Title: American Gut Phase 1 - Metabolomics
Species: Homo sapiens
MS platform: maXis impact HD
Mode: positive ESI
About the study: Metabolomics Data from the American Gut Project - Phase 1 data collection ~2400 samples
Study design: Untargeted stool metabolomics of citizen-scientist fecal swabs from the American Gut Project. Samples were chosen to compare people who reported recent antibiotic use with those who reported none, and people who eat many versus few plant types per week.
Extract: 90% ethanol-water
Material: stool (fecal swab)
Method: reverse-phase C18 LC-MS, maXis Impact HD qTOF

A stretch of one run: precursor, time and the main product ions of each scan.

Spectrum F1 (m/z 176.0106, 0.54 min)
84.961/29
95.061/12
100.077/15
106.991/13
120.025/15
121.084/13
129.102/100
138.963/24
153.946/14
157.099/12

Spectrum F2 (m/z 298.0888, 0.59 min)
107.085/16
115.037/15
146.080/23
152.055/100
153.059/15
212.925/27
232.103/21
255.915/17
276.951/17
296.162/17

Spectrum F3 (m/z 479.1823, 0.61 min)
96.043/9
138.054/31
168.065/9
184.024/9
186.073/39
204.088/100
348.189/7
351.081/9
360.069/10
389.800/7

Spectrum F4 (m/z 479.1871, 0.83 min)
128.003/10
138.053/33
144.063/7
168.065/25
186.076/40
204.085/100
276.080/28
276.113/12
477.184/9
479.185/8

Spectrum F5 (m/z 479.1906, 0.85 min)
126.054/21
138.054/27
168.064/16
186.074/13
204.086/100
205.093/10
276.073/14
276.105/8
477.171/25
479.185/11

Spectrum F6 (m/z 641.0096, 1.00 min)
289.070/49
331.226/51
333.077/100
346.989/51
436.870/53
570.721/55
573.302/65
602.024/49
606.023/51
623.110/69

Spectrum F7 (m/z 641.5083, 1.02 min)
228.870/100
310.948/81
455.256/86
458.000/84
478.830/86
497.991/70
520.789/65
523.949/84
539.872/84
602.016/78

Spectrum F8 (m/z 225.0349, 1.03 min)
87.043/7
88.039/9
89.041/6
140.970/6
163.939/6
169.964/12
177.034/7
190.057/7
209.149/8
225.035/100

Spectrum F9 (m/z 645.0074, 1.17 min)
172.981/40
244.894/57
314.848/79
508.948/40
532.891/62
548.354/69
555.082/60
603.037/100
609.052/69
642.006/43

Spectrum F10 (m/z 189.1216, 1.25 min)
85.083/8
128.093/5
138.988/6
143.118/18
159.970/7
164.939/14
181.974/4
189.120/100

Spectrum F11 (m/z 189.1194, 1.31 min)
97.073/6
117.973/6
126.115/4
143.117/22
144.128/7
159.039/7
159.969/5
163.962/8
166.934/4
189.122/100

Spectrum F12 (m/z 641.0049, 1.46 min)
289.909/26
312.947/21
332.930/25
412.823/28
493.113/24
522.068/28
583.967/20
591.029/24
602.017/38
640.997/100

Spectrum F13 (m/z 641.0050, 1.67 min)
206.964/60
274.934/100
307.334/83
314.952/92
351.002/55
408.188/62
455.974/58
518.020/65
562.009/70
602.036/90

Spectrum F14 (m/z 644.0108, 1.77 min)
184.968/4
256.832/4
315.935/3
600.753/4
602.023/13
635.920/4
641.008/20
641.499/4
641.997/5
644.010/100

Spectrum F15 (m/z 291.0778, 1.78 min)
177.044/6
195.051/8
221.063/13
231.090/10
247.088/9
259.119/8
266.099/6
288.005/7
289.088/100
291.075/48

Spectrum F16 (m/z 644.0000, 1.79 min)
472.964/41
533.087/46
577.078/41
583.525/39
602.027/100
605.140/38
616.305/43
619.957/39
622.034/39
641.030/54

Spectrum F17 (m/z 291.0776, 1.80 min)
177.038/7
196.057/8
210.049/7
216.010/6
231.082/8
247.092/6
254.104/5
265.066/7
289.088/100
291.080/77

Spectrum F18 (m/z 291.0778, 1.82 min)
177.040/12
195.048/4
207.054/7
222.923/6
244.054/6
245.125/9
265.094/6
289.051/7
289.089/100
291.080/32

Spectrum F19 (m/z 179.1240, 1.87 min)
119.045/70
123.110/14
136.933/18
138.027/15
146.055/22
152.996/20
179.127/100

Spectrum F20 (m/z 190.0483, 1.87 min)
116.048/3
144.043/7
162.055/67
163.055/3
166.981/3
190.048/100

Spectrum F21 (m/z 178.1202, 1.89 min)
118.942/5
119.047/18
128.946/5
136.065/8
136.944/5
141.902/4
149.015/5
150.014/6
155.981/6
178.123/100

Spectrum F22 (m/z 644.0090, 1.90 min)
200.993/7
413.978/7
446.966/7
534.585/8
602.017/11
616.166/7
641.005/11
641.517/10
641.998/11
644.011/100

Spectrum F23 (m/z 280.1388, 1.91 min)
152.096/15
164.093/100
165.095/10
181.094/8
183.101/8
195.036/10
200.027/13
215.935/11
235.095/9
237.111/11

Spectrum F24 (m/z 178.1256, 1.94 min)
85.064/22
119.046/100
120.054/18
128.947/25
130.999/22
132.070/45
161.098/28
165.003/31

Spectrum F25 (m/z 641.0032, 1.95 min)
245.936/32
290.932/35
348.970/30
518.962/40
527.678/32
587.957/43
602.014/74
606.295/37
623.013/32
640.999/100

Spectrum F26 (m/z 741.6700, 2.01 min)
170.079/69
188.091/100
343.140/18
361.158/38
379.175/47
512.229/19
513.237/17
548.243/38
735.344/37
736.340/20

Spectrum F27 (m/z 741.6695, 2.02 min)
128.070/25
170.080/88
188.091/100
361.164/28
379.168/37
380.177/18
512.225/44
530.237/24
548.250/21
735.325/17

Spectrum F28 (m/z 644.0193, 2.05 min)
212.901/41
319.183/40
402.147/37
405.177/32
409.053/35
414.959/34
499.164/35
568.135/32
602.021/100
641.018/67

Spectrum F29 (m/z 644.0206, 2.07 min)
120.157/10
201.058/9
557.015/10
583.032/8
602.023/16
603.017/11
622.017/15
641.034/10
641.285/8
644.014/100

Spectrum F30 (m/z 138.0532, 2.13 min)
92.045/11
112.075/7
114.970/5
120.044/100
121.046/15
126.044/6
126.971/6
138.054/12

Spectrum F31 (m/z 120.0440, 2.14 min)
79.055/7
91.058/7
92.048/34
120.043/100

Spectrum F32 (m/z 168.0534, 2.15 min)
102.970/8
113.035/8
126.045/12
135.048/9
137.143/7
139.051/17
146.041/8
148.055/21
162.006/8
168.054/100

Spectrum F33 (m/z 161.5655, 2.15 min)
100.023/18
106.009/24
116.994/13
118.998/15
139.049/100
145.017/29
148.056/65

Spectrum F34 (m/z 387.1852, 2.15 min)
140.064/5
153.040/5
179.090/5
189.038/4
216.969/4
222.103/5
285.954/5
297.156/18
298.162/12
387.187/100

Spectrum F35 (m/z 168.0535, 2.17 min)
84.960/4
100.991/3
113.034/2
126.043/11
135.048/4
139.052/15
148.058/12
155.049/7
162.005/2
168.054/100

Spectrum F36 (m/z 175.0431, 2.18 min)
98.012/4
116.029/3
126.045/6
133.016/7
135.049/6
142.040/3
146.037/14
155.044/20
160.984/3
175.042/100

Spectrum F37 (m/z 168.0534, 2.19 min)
84.959/11
104.031/3
113.036/3
114.970/2
126.043/14
139.051/18
148.054/8
151.031/2
163.027/2
168.054/100

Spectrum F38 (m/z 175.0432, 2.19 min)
89.003/4
107.018/4
113.035/4
120.024/6
126.046/12
132.980/6
133.031/6
146.040/26
155.045/31
175.043/100

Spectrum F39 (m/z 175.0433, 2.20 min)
110.093/3
113.040/4
115.006/3
115.030/3
126.042/7
133.034/2
146.044/18
152.992/2
155.046/23
175.043/100

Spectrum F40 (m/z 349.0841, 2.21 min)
195.054/8
203.053/5
221.071/12
245.068/4
251.080/6
265.091/4
291.073/6
318.994/4
331.126/4
349.084/100

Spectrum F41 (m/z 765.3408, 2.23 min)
152.066/20
170.080/100
188.092/93
325.133/22
343.147/22
361.155/27
375.178/37
379.168/28
590.250/54
592.267/23

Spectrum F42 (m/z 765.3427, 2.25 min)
128.069/27
170.080/90
171.085/19
188.091/100
189.094/21
361.164/16
375.176/23
379.172/35
554.235/24
590.256/36

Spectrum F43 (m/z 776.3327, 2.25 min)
170.079/100
188.091/67
325.139/22
361.165/21
375.175/29
379.187/39
380.174/16
397.161/14
462.086/10
590.265/18

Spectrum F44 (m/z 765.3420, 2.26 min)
128.069/10
170.080/50
188.090/100
189.096/10
361.158/17
375.177/19
379.168/21
554.230/11
590.254/25
591.258/11

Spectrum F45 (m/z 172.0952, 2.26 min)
109.070/8
120.980/6
126.068/6
126.089/89
148.013/9
149.935/6
150.943/7
153.086/6
162.054/12
172.095/100

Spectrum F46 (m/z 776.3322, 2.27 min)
170.081/49
171.083/12
188.092/100
189.091/15
361.153/23
375.177/18
379.169/17
449.182/9
588.229/12
724.927/12

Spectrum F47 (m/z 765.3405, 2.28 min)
126.053/19
128.069/30
170.079/64
188.090/100
361.162/32
375.180/25
379.170/28
403.170/25
554.234/24
590.251/37

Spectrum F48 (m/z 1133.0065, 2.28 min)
170.081/69
188.092/43
361.162/40
375.173/46
379.171/100
380.175/34
512.234/25
548.242/33
572.242/25
590.252/49

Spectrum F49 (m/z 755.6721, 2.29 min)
126.053/13
170.080/68
188.091/100
343.153/16
361.164/18
379.169/25
530.237/11
548.245/10
590.255/11
735.329/16

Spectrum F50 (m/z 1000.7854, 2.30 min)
152.072/29
170.081/62
188.089/100
361.159/53
362.165/24
379.166/36
512.223/38
530.239/30
548.257/31
777.345/31

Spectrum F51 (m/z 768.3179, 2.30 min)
126.055/17
128.068/20
170.081/33
188.092/100
265.116/13
361.159/18
375.177/19
379.168/31
554.235/16
590.252/25

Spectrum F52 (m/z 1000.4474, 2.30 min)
170.081/60
188.090/100
361.162/37
375.176/33
379.170/66
512.225/32
530.237/30
548.244/37
554.232/19
590.250/20

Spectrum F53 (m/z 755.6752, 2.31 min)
128.072/39
170.082/62
188.091/100
343.157/21
361.160/22
375.174/24
379.170/47
548.239/19
590.245/19
735.330/23

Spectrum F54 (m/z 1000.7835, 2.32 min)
128.071/19
170.080/61
188.090/100
343.149/28
361.159/24
375.182/19
379.173/21
512.225/31
554.232/33
735.331/25

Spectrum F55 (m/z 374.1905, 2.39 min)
103.038/100
147.064/20
191.090/12
235.116/16
279.143/19
309.153/42
319.135/60
355.158/54
356.162/13
372.187/15

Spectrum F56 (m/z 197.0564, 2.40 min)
126.043/11
135.047/7
145.053/3
146.043/8
155.046/10
157.042/4
164.052/4
168.054/54
187.109/3
197.055/100

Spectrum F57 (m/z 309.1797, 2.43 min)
207.121/5
209.126/21
210.126/7
211.101/7
227.083/6
247.109/4
249.053/4
284.955/5
307.159/5
309.178/100

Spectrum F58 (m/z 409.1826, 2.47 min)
155.999/4
233.079/4
337.059/3
349.183/4
385.927/4
402.720/4
405.963/3
407.151/9
407.188/32
409.183/100

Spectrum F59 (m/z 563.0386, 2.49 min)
271.030/7
293.013/100
294.013/15
295.005/6
311.024/11

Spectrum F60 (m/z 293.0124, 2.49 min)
84.959/5
98.095/5
119.086/6
218.054/7
240.033/5
251.097/6
277.072/10
287.996/5
291.191/10
293.011/100

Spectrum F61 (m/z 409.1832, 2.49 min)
349.182/11
407.188/100
409.189/8

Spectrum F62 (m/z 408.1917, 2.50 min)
349.183/52
350.185/10
408.192/100

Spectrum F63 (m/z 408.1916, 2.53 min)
349.183/49
350.186/8
408.192/100

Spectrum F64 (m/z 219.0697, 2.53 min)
139.050/7
146.040/7
148.058/5
155.046/9
159.047/4
161.063/8
168.053/21
181.063/5
190.066/20
219.070/100

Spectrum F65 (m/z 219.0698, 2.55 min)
126.046/9
139.050/20
146.042/10
155.044/7
159.049/13
161.065/18
168.053/24
177.044/6
190.067/41
219.069/100

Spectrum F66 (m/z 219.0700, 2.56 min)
139.051/13
148.056/12
155.046/12
161.018/7
161.062/11
168.052/24
181.061/12
190.068/18
195.056/8
219.068/100

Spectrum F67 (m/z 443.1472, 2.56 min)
133.084/15
149.131/8
248.122/8
325.088/8
327.109/8
371.102/9
385.144/20
387.151/8
390.067/8
443.147/100

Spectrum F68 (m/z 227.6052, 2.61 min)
126.041/11
145.020/10
163.027/11
183.077/45
186.951/11
189.042/27
189.126/10
205.091/100
207.052/46
225.065/26

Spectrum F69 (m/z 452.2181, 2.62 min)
393.208/56
394.213/10
452.218/100

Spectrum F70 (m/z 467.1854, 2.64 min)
349.185/4
407.188/18
408.191/3
465.194/100
467.190/14

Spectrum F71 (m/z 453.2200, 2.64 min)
393.209/11
451.214/100
453.220/5

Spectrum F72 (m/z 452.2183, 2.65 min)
393.209/52
394.211/8
452.218/100

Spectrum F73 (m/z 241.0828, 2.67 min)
139.052/8
146.041/10
155.043/12
161.065/24
168.054/35
181.060/17
190.066/10
203.075/14
212.082/25
241.082/100

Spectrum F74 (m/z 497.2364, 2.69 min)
159.007/3
173.064/2
214.050/2
292.071/2
305.093/3
383.155/2
404.926/2
451.820/2
495.203/2
497.235/100

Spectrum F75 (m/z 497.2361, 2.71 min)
437.235/17
438.240/4
495.241/100
497.237/42

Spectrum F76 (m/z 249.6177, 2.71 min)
145.016/19
149.041/13
161.061/33
163.029/23
183.077/28
196.086/27
205.091/45
207.055/40
227.103/100
233.072/26

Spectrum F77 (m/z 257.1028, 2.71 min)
89.058/59
146.040/55
147.038/56
155.048/66
161.064/41
168.056/77
205.016/41
205.090/38
235.094/69
257.104/100

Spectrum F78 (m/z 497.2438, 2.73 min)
437.235/13
495.241/100
497.244/5

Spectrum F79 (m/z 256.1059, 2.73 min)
139.051/7
152.059/6
159.046/6
161.065/18
174.071/8
183.078/15
203.077/6
205.091/14
227.102/11
256.107/100

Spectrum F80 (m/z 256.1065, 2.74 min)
161.066/15
168.051/9
181.059/8
183.078/14
205.090/11
207.055/5
227.106/6
233.066/5
234.090/6
256.107/100

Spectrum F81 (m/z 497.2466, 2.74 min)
437.235/12
495.241/100
497.246/5

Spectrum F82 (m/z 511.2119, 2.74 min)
393.210/5
451.215/14
452.219/3
509.220/100
511.217/10

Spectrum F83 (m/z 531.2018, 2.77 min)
103.042/2
234.068/2
297.145/2
473.201/27
474.202/6
475.198/2
487.209/3
511.194/3
529.245/4
531.200/100

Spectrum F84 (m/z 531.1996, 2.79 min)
85.063/7
301.164/9
470.024/8
473.198/16
474.212/8
527.298/8
528.218/8
528.296/100
529.302/31
531.207/82

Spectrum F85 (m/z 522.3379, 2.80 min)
89.059/45
133.085/48
177.111/21
221.137/8
265.164/4
503.306/100
504.309/24
505.310/5
520.333/90
522.339/6

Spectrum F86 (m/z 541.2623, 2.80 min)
85.066/1
399.712/2
424.141/1
466.537/1
472.747/1
481.256/6
489.241/1
514.838/1
539.264/29
541.263/100

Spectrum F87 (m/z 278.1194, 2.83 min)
146.040/7
161.065/10
168.053/13
183.075/10
196.087/7
205.090/15
227.103/13
249.120/8
251.081/7
278.120/100

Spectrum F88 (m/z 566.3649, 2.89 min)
89.060/21
133.085/24
177.111/12
547.333/64
548.336/16
549.337/4
564.359/100
566.366/6

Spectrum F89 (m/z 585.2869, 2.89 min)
525.288/20
526.294/5
583.293/100
585.291/35

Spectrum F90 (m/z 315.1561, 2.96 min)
89.059/10
133.084/4
161.062/4
207.054/4
218.096/3
233.067/5
251.077/5
277.093/4
293.143/9
315.155/100

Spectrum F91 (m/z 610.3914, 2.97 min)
89.059/24
133.085/26
177.111/11
591.359/44
592.361/12
608.385/100
610.390/5

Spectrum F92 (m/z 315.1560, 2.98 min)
89.058/4
133.085/7
144.075/5
163.026/5
166.090/7
173.077/5
233.069/7
251.078/8
293.144/5
315.155/100

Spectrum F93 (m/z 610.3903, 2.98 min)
89.059/30
103.037/3
133.085/34
134.087/4
177.112/11
591.359/48
592.365/14
607.338/4
608.385/100
610.390/7

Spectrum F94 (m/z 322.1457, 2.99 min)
146.044/9
159.053/9
161.066/12
163.026/13
168.053/33
181.064/11
183.076/10
251.077/9
271.129/12
322.145/100

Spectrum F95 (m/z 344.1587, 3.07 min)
89.060/9
131.069/6
139.056/7
159.046/11
166.084/6
173.079/9
188.105/8
203.072/7
239.114/6
344.159/100

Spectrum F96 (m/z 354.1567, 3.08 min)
80.052/2
89.060/4
103.036/2
133.086/2
177.113/2
186.119/2
215.074/2
217.108/3
352.171/2
354.158/100

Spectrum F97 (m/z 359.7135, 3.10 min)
89.059/100
133.084/54
144.075/35
166.090/80
188.102/25
210.115/39
262.123/25
337.171/21
351.201/27
351.710/21

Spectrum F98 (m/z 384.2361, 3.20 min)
87.042/12
89.059/84
103.037/14
124.080/25
133.084/100
146.093/12
155.098/25
177.112/55
199.122/14
221.139/17

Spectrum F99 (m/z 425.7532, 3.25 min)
89.059/93
133.085/100
166.090/31
177.113/44
188.102/25
210.115/50
221.139/31
265.171/22
406.244/25
417.238/97

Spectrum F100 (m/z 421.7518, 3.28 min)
89.060/55
103.038/42
103.074/10
124.081/11
133.085/35
177.111/45
188.106/23
191.087/12
265.166/14
420.199/100
